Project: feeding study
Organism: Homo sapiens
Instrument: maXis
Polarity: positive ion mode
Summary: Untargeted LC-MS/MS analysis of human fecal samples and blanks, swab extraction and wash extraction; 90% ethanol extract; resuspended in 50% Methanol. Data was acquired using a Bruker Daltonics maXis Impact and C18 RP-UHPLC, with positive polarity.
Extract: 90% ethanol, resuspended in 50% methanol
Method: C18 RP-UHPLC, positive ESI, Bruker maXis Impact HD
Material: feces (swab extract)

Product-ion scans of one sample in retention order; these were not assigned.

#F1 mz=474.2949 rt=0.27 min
109.0254:11
125.0000:636
126.0044:32
126.9981:43
129.1021:10
146.1178:194
147.1230:31
148.0583:12
168.1010:28
184.0740:999
185.0764:74
186.0714:67
194.0010:15
212.8512:64
214.0930:15
214.8513:13
246.0433:10
261.9244:29
329.1798:15

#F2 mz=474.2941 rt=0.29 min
84.0415:29
124.9999:699
126.9980:61
130.0482:44
133.0363:29
146.1184:531
147.1188:78
148.0604:77
159.0756:53
164.0716:30
168.1040:27
184.0739:999
185.0777:143
186.0718:86
196.8754:32
212.8520:73
326.0506:39

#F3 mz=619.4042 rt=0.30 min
109.0245:32
124.9998:358
125.9910:33
146.1174:176
147.1195:37
148.0598:27
160.1358:34
168.0993:81
175.1192:19
184.0739:999
185.0761:80
186.0725:109
204.9692:21
291.2272:19
291.9306:25
329.1849:88
331.1197:18
331.9548:64
334.9300:19
336.9551:19
349.9779:20
351.9577:44
353.9542:40
393.9695:73
395.9625:22
413.9815:43
415.9743:56
416.9629:36
455.9895:64
475.9981:84
477.9915:108
496.0120:23
540.0067:387
541.0075:33
558.0158:95
559.0267:25

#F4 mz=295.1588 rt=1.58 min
91.0548:229
93.0665:39
97.0647:57
107.0480:42
109.0680:46
119.0492:213
119.0855:50
121.1045:51
123.0803:151
129.1016:56
135.0815:42
136.0752:999
137.0779:126
147.0445:44
147.0635:46
149.1067:40
151.0739:42
153.0926:43
175.0747:45
177.0872:59
179.0686:83
221.1279:39
235.0907:45
235.1268:64
237.1084:231
293.1337:151

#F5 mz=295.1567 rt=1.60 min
91.0548:121
100.0759:50
109.0657:74
109.1007:85
119.0532:75
119.0829:51
120.0468:65
120.0787:61
123.0437:112
123.0828:114
136.0759:999
137.0810:97
139.0057:88
153.0529:51
184.1233:58
191.1195:155
195.1016:48
237.1091:225
293.1372:82
295.1525:56

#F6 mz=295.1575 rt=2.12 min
73.0279:36
84.0806:60
91.0546:149
97.0651:45
105.0695:33
119.0487:265
123.0798:117
136.0755:999
137.0784:119
139.0744:35
151.0780:35
156.0761:33
158.9288:34
161.0938:40
169.0210:35
179.0675:87
181.0198:32
181.0882:57
183.0390:34
191.1203:46
195.1026:32
203.0518:32
223.0952:34
229.1337:32
233.1143:33
235.0915:77
235.1315:33
237.1062:67
238.1129:36
245.0647:33
277.1383:50
293.1334:73

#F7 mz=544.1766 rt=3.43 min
86.0975:40
110.0725:31
124.0767:114
129.1025:56
136.0773:59
138.0917:490
156.0807:45
157.0992:30
157.1324:33
168.0661:58
187.1076:29
201.1248:28
213.1232:108
215.1396:52
229.1516:29
260.0646:30
279.1378:49
283.1514:42
295.1163:38
295.1521:64
308.0942:93
309.0931:33
312.0850:34
340.0793:31
344.0609:69
372.0544:94
385.0864:75
386.0898:43
389.0818:34
390.0647:157
403.0976:999
404.1000:201
405.0872:80
407.0922:178
408.0932:40
541.2830:98

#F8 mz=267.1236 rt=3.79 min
79.0549:336
91.0540:324
97.0650:354
105.0696:420
117.0728:510
120.0804:426
121.1021:321
123.0814:921
126.0900:579
128.0661:321
129.0722:477
131.0842:999
133.1026:399
139.1131:333
141.0722:414
145.0645:426
157.0889:774
158.0673:582
159.0824:702
161.0977:495
163.0878:333
170.0755:321
171.0815:618
175.1181:333
177.0941:363
180.1042:558
182.0518:966
191.1064:492
204.0776:387
211.0933:540
218.0807:837
236.0947:465
249.1164:588
249.1423:510
265.1430:522
267.1197:621

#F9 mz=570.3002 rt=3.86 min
70.0669:29
86.0981:13
104.0546:18
116.0725:61
124.0758:12
140.0704:13
146.0646:57
173.0788:11
174.0586:16
180.1037:16
206.0819:13
213.1253:999
214.1288:126
215.1358:11
217.1025:114
218.1042:12
229.1569:23
245.0977:147
246.0954:34
267.1577:93
268.1636:18
309.1328:16
323.1505:17
326.2062:13
329.1565:14
330.1942:13
358.1834:25
470.2906:19
471.2912:16

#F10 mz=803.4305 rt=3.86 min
180.1080:7
213.1217:8
244.1069:5
301.1526:7
303.1391:5
303.1704:7
359.1815:5
401.2112:5
803.4307:999

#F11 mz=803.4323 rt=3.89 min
133.0908:10
180.1037:13
185.1279:8
187.1111:8
201.1318:8
211.1462:10
213.1274:17
215.1399:9
229.1583:10
289.1593:13
295.1599:9
298.1385:11
303.1732:12
307.1663:9
319.1714:16
329.1460:18
330.1429:10
331.1644:8
343.1782:11
360.2143:8
369.1955:9
394.1327:8
398.1908:10
401.1825:8
415.1888:9
425.1283:8
490.2477:9
494.1967:9
499.2259:8
505.2229:8
525.2476:8
596.2075:8
640.3005:9
654.1931:10
801.3319:9
803.4320:999

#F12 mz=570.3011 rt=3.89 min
70.0658:29
84.0839:13
86.0980:20
104.0551:18
116.0723:62
124.0770:21
136.0774:20
146.0650:43
150.0547:15
164.0690:17
166.0883:28
174.0594:25
180.1043:46
182.0840:15
213.1256:999
214.1289:112
215.1385:13
217.1023:70
218.1043:14
227.0877:16
235.1168:17
245.0983:147
246.1006:25
247.0955:15
267.1203:15
267.1607:72
303.1725:17
307.1591:12
317.1545:22
323.1452:20
329.1512:59
341.1593:15
358.1854:28
363.1263:13
445.2265:12
568.3885:13

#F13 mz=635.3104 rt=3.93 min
86.0975:59
120.0818:76
124.0797:55
129.1028:85
136.0768:105
164.0702:77
171.1141:49
180.1036:237
182.0823:88
201.1263:74
202.0934:41
209.0769:44
213.1252:72
229.1175:42
229.1560:86
242.1381:40
243.1389:47
261.1559:42
301.1287:55
301.1553:79
303.1736:209
304.1748:53
307.1631:96
317.1314:172
329.1516:999
330.1530:251
332.0991:48
335.1421:499
341.1622:68
345.1490:47
363.1318:67
369.1460:44
378.1649:50
508.2316:58
632.2924:41
635.3041:41

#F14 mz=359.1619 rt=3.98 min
86.0978:195
87.1016:29
97.1054:26
123.0425:30
123.0826:41
124.0770:65
126.0885:26
137.0627:32
146.0603:87
147.0653:43
158.0580:28
160.0782:41
162.0942:50
166.0907:43
180.1032:79
183.0742:26
184.0434:32
190.0867:27
199.1822:100
201.1077:26
203.0554:37
204.0651:885
205.0665:82
206.0435:313
207.0484:29
209.0849:43
211.0935:31
215.1192:32
221.0674:100
232.0636:36
243.0514:27
297.1775:29
327.1313:71
329.1778:25
345.1577:37
359.1610:999

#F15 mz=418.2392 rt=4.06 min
116.0719:13
123.0442:22
123.0861:12
124.0787:34
132.0836:17
159.0944:17
162.0942:15
163.0906:14
166.0885:40
167.0939:22
178.0878:14
179.1010:23
180.1037:97
188.0730:13
193.0996:121
194.1099:20
205.0995:21
207.1149:37
215.1212:13
220.1346:24
232.0992:14
232.1352:18
237.1131:35
247.1467:23
249.1627:70
257.1311:27
275.1417:32
276.1462:25
277.1548:14
293.1527:214
294.1609:999
295.1643:194
296.1682:15
299.1452:13
416.2464:21
418.2379:190

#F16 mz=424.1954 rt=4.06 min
84.0822:15
109.0652:18
110.0726:15
116.0725:39
120.0827:20
123.0829:17
124.0778:156
125.0820:23
137.0619:15
138.0910:30
156.1384:14
162.0924:43
166.0874:35
167.0741:79
168.0749:14
176.1146:17
178.0894:14
180.1043:999
181.1084:127
182.0839:19
188.0694:17
193.1008:19
195.0943:19
208.0992:50
209.1306:15
216.1039:17
233.1154:14
251.1143:14
253.1314:17
267.1257:15
285.1260:23
301.1418:27
303.1754:114
304.1438:77
343.1663:14
410.1786:15

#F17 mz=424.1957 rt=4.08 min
120.0823:14
124.0774:152
138.0936:17
162.0945:12
166.0883:13
179.0984:17
180.1043:999
181.1074:96
208.0982:13
299.1103:15
301.1345:100
302.1404:33
303.1737:120
304.1775:19

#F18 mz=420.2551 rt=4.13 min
84.0830:22
91.0571:21
110.0732:24
111.0465:17
123.0438:21
123.0846:26
124.0778:146
132.0822:20
137.0610:21
138.0943:25
145.1014:19
147.1164:24
162.0930:26
166.0904:36
180.1044:999
181.1087:119
193.0985:97
197.0792:20
199.1516:19
205.0989:53
208.1004:34
220.0305:21
232.1399:17
237.1116:24
238.0398:32
247.1500:22
249.1620:49
275.1411:21
293.1529:72
294.1604:176
295.1588:39
298.1301:18
303.1745:235
304.1755:27
417.2618:18
418.2391:24

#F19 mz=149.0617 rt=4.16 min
77.0406:242
78.0435:33
95.0504:138
96.0539:18
105.0349:999
106.0386:85
149.0613:166

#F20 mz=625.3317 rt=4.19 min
180.1036:32
213.1279:14
301.1595:13
303.1738:12
325.1595:33
331.1692:17
331.9594:18
343.1703:255
344.1767:214
345.1823:57
367.2020:13
393.9759:27
398.1771:20
413.9853:15
415.9792:23
416.2220:27
428.2251:123
429.2321:25
430.2343:23
455.9936:24
457.9890:11
468.2565:17
476.0022:35
477.9965:37
483.2379:25
500.2460:123
501.2530:312
502.2581:99
503.2643:12
540.0131:119
541.0179:25
558.0237:48
622.0369:999
623.0403:243
623.3126:17
625.3317:363

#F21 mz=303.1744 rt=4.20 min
96.0814:35
97.0639:28
106.0681:40
120.0815:60
121.0904:98
123.0851:24
124.0783:305
125.0829:29
133.1029:32
134.0994:24
136.0775:42
136.1120:30
138.0942:159
162.0949:38
164.0734:40
179.0916:31
180.1048:999
181.1062:62
188.1013:30
200.1091:79
201.1066:25
202.1138:39
211.1251:26
214.1268:60
217.1367:97
228.1028:24
229.1376:77
231.1301:26
242.1208:45
245.1318:276
246.1309:26
257.1338:67
258.1177:79
259.1508:27
287.1414:46
301.1578:29

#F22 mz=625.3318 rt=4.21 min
180.1038:26
213.1269:21
303.1729:15
325.1593:31
331.1700:28
331.9565:19
343.1703:366
344.1776:293
345.1828:81
346.1878:19
351.9676:16
382.2176:15
384.2314:16
393.9752:32
398.1783:27
413.9832:27
415.9794:18
416.2231:36
428.2232:133
429.2262:43
430.2384:23
455.9950:30
468.2513:15
475.9998:30
477.9955:45
483.2441:18
500.2466:155
501.2543:421
502.2585:126
503.2595:21
540.0139:146
541.0159:23
558.0233:46
622.0380:999
623.0402:255
625.3310:498

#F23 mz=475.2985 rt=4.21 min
70.0672:127
103.0538:23
120.0829:340
124.0775:47
137.0606:27
138.0944:26
142.9398:24
145.1034:23
166.0895:42
171.0773:39
180.1042:172
181.0882:32
181.1099:29
192.1059:26
206.0847:43
217.1355:30
219.1534:153
222.1160:38
229.1578:999
230.1624:98
231.1666:31
233.0810:64
244.1030:46
247.1421:26
260.1534:36
267.1268:77
272.0955:35
290.1057:108
303.1791:32
307.1338:170
308.1327:23
333.0964:24
335.1086:73
352.1533:28
356.2728:46
414.1905:24

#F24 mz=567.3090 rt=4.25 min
70.0661:56
86.0999:46
111.0475:59
116.0727:50
124.0796:44
133.0876:43
136.0773:56
137.0579:47
164.0764:48
180.1040:182
181.1049:73
213.1268:777
214.1300:69
217.1040:161
237.1179:57
245.0977:111
261.1378:42
287.1497:54
303.1751:81
323.1548:73
325.1611:48
327.1396:45
337.1086:48
343.1722:76
349.1850:74
393.2240:77
411.2298:51
429.2354:67
445.2214:50
481.2665:42
564.2992:335
564.3695:110
564.7993:123
565.3021:99
565.3766:183
567.3069:999

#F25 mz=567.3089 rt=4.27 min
70.0659:78
89.0619:128
116.0734:139
123.0439:63
124.0773:116
133.0885:111
137.0601:67
155.0722:82
156.0788:59
169.1365:93
173.1346:66
180.1054:256
181.1083:81
197.1311:139
213.1271:999
214.1329:128
217.1021:139
237.1186:79
245.0985:285
253.1425:87
267.1222:100
281.1410:66
285.1089:64
301.1561:71
303.1761:130
323.1520:82
327.1460:83
341.1577:85
343.1710:62
344.1695:81
425.1540:62
564.2938:108
564.3625:116
565.2783:66
565.3706:280
567.3048:486

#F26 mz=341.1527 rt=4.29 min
97.0670:11
105.0357:13
111.0839:13
123.0829:14
124.0764:25
137.0611:15
139.0763:14
146.0596:14
147.0697:58
148.0778:51
149.0789:15
166.0891:73
180.1065:22
181.0835:14
182.1180:13
191.0672:13
193.0871:12
194.0852:29
202.0870:57
207.0847:11
209.0827:30
217.0742:999
218.0782:100
219.0775:13
233.0398:17
248.0798:16
251.0486:26
252.0571:11
269.0578:14
276.1081:19
295.1479:13
313.1592:52
314.1649:15
321.1321:26
323.1380:13
341.1530:612

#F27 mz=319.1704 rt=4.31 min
106.0671:88
107.0732:23
108.0822:17
120.0830:28
124.0774:52
126.0942:13
132.0829:40
134.0624:178
135.0694:84
136.0767:44
138.0937:29
148.0781:999
149.0829:111
150.0912:23
164.0735:22
166.0891:636
167.0921:56
176.0733:171
177.0795:21
190.0893:26
194.0844:500
195.0877:42
216.1048:35
229.1368:10
230.1203:33
231.1529:27
258.1169:57
259.1223:10
259.1490:47
273.1631:24
301.1592:15
304.1237:12

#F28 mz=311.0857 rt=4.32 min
92.0513:154
93.0563:12
108.0463:315
109.0501:19
110.0616:13
125.0598:10
127.0527:26
141.0550:30
154.0637:80
155.0712:68
156.0139:359
156.0792:999
157.0170:25
157.0502:16
157.0816:67
158.0099:13
173.0614:87
218.0263:104
230.0828:49
245.1072:122
246.1112:16
311.0854:193

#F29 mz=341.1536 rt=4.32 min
84.0822:83
91.0582:70
105.0349:101
108.0808:55
123.0423:58
123.0830:76
124.0779:90
125.0798:103
137.0636:103
138.0919:70
146.0991:54
147.0683:83
147.1177:66
163.0328:58
163.0794:68
164.0736:82
165.0572:68
166.0907:85
180.1028:74
193.0974:62
202.0876:180
204.1394:79
209.0821:109
217.0747:999
218.0792:102
234.0609:55
253.1392:67
267.0593:63
267.1244:56
276.1118:127
280.1747:128
284.1409:93
321.1311:162
321.1717:58
322.1399:99
341.1527:479

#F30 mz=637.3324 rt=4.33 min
124.0779:172
166.0878:347
180.1044:652
195.1110:129
213.1271:404
257.1340:500
258.1359:130
273.1648:230
301.1613:297
303.1385:482
303.1731:313
304.1401:153
311.0852:293
315.1447:135
319.1697:155
323.1511:179
325.1272:143
325.1608:332
329.1583:343
333.0675:718
334.0750:132
335.1581:151
343.1708:999
344.1757:250
345.1506:261
346.1480:126
369.1475:157
373.1796:125
430.2043:707
495.1908:137
510.2181:136
515.2162:153
516.2429:143
633.8478:300
634.3447:186
635.3225:279

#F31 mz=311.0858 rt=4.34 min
65.0409:13
92.0515:202
93.0568:18
99.0573:10
108.0464:406
109.0494:23
110.0619:18
124.0523:12
125.0604:12
126.0682:14
127.0524:40
141.0557:46
154.0636:97
155.0709:71
156.0140:342
156.0794:999
157.0170:17
157.0512:18
157.0823:62
158.0100:14
173.0613:98
174.0642:11
218.0263:79
230.0840:43
245.1072:105
246.1101:16
311.0856:147

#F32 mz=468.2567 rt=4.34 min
180.1058:11
211.1269:15
212.1345:16
225.1422:22
271.1481:35
283.1491:18
284.1556:11
285.1649:198
286.1675:42
343.1707:193
344.1786:999
345.1816:223
346.1849:30
353.2522:12
468.2567:100

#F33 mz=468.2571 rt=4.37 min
166.0886:10
180.1049:25
211.1258:12
212.1337:11
225.1410:15
270.1398:14
271.1483:45
283.1472:14
284.1559:11
285.1647:167
286.1676:37
343.1711:174
344.1785:999
345.1817:213
346.1844:28
353.2532:15
466.2978:17
468.2573:85

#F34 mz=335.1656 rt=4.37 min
122.0613:15
123.0464:21
124.0783:16
138.0933:24
180.1046:51
187.0896:16
192.1059:21
200.1026:20
201.1431:20
207.1172:33
208.1239:17
210.1155:46
212.1108:74
214.0785:17
214.1242:55
215.0852:49
215.1223:54
227.0874:18
228.0933:75
229.0997:48
229.1376:223
230.1402:33
240.1057:42
241.1079:15
242.1099:52
243.1171:242
244.1196:31
255.1187:16
257.1325:999
258.1360:124
259.1445:30
275.1422:24
285.1281:514
286.1309:67
303.1393:69
333.1600:16

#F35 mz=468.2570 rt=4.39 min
121.0907:10
180.1042:11
211.1266:15
212.1342:16
225.1428:23
270.1411:12
271.1485:45
283.1498:20
284.1550:12
285.1649:235
286.1682:47
299.1802:10
343.1711:177
344.1787:999
345.1819:232
346.1850:28
468.2567:67

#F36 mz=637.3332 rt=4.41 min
124.0773:29
148.0780:527
149.0826:76
166.0888:999
167.0922:110
176.0723:25
180.1050:84
194.0842:611
195.0881:60
196.0970:31
213.1270:33
231.1520:32
259.1490:51
273.1642:519
274.1666:102
289.1601:26
291.1747:164
292.1788:46
301.1599:839
302.1622:138
303.1725:58
319.1707:781
320.1737:138
321.1782:23
323.1552:41
341.1532:56
343.1719:52
344.1755:26
345.1503:68
357.1166:29
359.1671:51
386.2140:132
387.2128:26
497.2235:25
634.3663:42
635.3309:24

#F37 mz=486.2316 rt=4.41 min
108.0472:93
110.0740:50
124.0783:166
138.0941:364
139.0961:49
140.0731:51
148.0782:50
150.0569:42
156.0784:62
164.0728:48
166.0902:51
168.0681:595
169.0726:66
180.1055:355
182.0845:331
183.0867:50
209.0805:57
244.1023:41
268.1045:53
271.1119:62
286.1126:109
289.1222:159
301.1572:46
303.1739:58
304.1232:124
331.1361:68
332.1320:43
345.1510:999
346.1544:229
347.1575:50
349.1449:558
350.1483:119
359.1653:44
361.1254:59
362.1300:125
484.3065:255

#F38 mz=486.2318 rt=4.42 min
108.0456:60
110.0734:157
123.0445:83
124.0780:205
138.0942:426
150.0580:81
156.0793:210
164.0751:90
166.0884:90
168.0677:569
180.1046:837
181.0882:64
181.1073:60
182.0842:345
192.1023:59
202.0875:198
209.0801:85
255.1249:84
269.1353:65
271.1147:97
289.1227:265
301.1608:105
303.1760:135
304.1233:143
325.1612:119
331.1327:95
345.1499:999
346.1536:267
349.1436:521
350.1494:158
353.2569:63
359.1645:91
362.1322:154
438.3074:93
447.2769:71
484.3080:483

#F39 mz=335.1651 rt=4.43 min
120.0827:109
123.0450:78
124.0779:257
126.0945:78
135.0464:257
136.0785:75
138.0934:130
148.0768:130
162.0950:154
164.0763:81
164.1119:97
165.1044:136
166.0899:125
179.1209:372
180.1039:471
181.1098:93
190.0909:83
190.1073:100
191.1197:90
192.1047:353
207.1165:490
208.1231:280
209.1316:137
210.1160:710
211.1186:103
215.0852:98
229.0987:79
229.1389:270
243.1163:251
257.1330:999
258.1360:167
273.1651:86
285.1279:380
286.1328:82
333.1584:276
335.1653:139

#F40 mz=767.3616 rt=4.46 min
110.0748:15
180.1050:76
229.1578:20
257.1294:26
267.1168:16
294.1401:33
301.1583:23
303.1769:74
325.1603:19
329.1599:16
339.1223:28
341.1524:29
343.1835:19
373.1313:15
401.1881:16
415.1933:16
418.2219:61
419.2247:21
464.2292:16
482.2525:17
501.1990:48
502.2095:23
518.1873:16
519.2067:999
520.2080:308
521.2150:77
522.2177:25
641.2571:21
642.2807:91
643.2863:98
644.2864:64
749.3555:33
750.3562:26
764.3526:15
765.4225:16
767.3606:669
